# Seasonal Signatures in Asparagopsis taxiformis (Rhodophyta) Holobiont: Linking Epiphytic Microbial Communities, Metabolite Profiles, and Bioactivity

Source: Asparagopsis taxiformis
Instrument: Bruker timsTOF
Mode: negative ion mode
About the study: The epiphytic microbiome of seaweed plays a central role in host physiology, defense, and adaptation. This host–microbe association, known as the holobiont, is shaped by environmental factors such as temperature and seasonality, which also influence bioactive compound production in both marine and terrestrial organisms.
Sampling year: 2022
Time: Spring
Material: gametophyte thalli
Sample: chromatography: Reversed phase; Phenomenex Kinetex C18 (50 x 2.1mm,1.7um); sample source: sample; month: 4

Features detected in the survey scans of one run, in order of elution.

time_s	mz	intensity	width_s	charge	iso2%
832	166.9577	1.6e3	21	-	-
832	260.8492	1.4e3	9	-	-
833	344.8226	1.2e3	13	-	-
834	392.8546	1.2e3	9	-	-
837	286.8912	1.9e3	43	-	-
837	220.9142	1.4e3	24	-	-
841	311.1694	2.6e3	5	-	-
841	352.8628	2.0e3	52	-	-
843	305.2155	2.3e3	6	-	-
846	300.8105	1.6e3	30	-	-
846	180.9263	1.6e3	23	-	-
848	261.0597	1.5e3	14	-	-
853	196.8692	2.3e3	57	-	-
853	430.2155	1.4e3	21	-	-
855	256.8470	2.9e3	54	-	-
858	469.2383	1.6e3	39	-	-
858	100.9262	1.5e3	28	-	-
859	443.1416	2.0e3	43	-	-
860	421.1483	1.7e3	12	-	-
860	383.1746	1.4e3	9	-	-
864	465.2243	2.2e3	32	-	-
864	719.3184	1.4e3	23	-	-
865	307.1956	2.9e3	34	-	-
865	617.4824	2.2e3	26	1	-
866	449.2942	2.0e3	27	-	-
866	534.3536	1.4e3	17	-	-
867	115.9206	1.6e3	25	-	-
867	339.2362	1.2e3	16	-	-
868	375.2938	2.9e3	26	-	-
868	130.9442	1.9e3	31	-	-
869	680.5500	2.7e3	24	-	-
869	688.5814	2.5e3	22	-	-
869	213.1863	2.1e3	7	-	-
869	475.3865	1.7e3	31	-	-
870	453.2709	2.2e3	28	-	-
870	686.3083	2.1e3	29	-	-
870	176.8846	1.6e3	20	-	-
870	587.3399	1.6e3	17	-	-
871	676.2706	2.0e3	28	-	-
871	297.2439	1.3e3	5	-	-
872	467.2311	2.7e3	37	-	-
872	312.2911	1.6e3	23	-	-
872	489.2684	1.2e3	13	-	-
873	343.2679	2.0e3	32	-	-
873	512.3617	1.7e3	15	-	-
875	135.8950	2.1e3	58	-	-
875	236.9161	2.1e3	24	-	-
875	200.8919	1.2e3	17	-	-
877	198.8971	1.9e3	32	-	-
877	240.0790	1.9e3	40	-	-
877	701.3279	1.7e3	22	-	-
878	239.2022	2.6e3	7	-	-
878	221.0674	1.7e3	43	-	-
884	261.0600	1.5e3	20	-	-
884	156.9550	1.4e3	35	-	-
893	472.1787	1.4e3	5	-	-
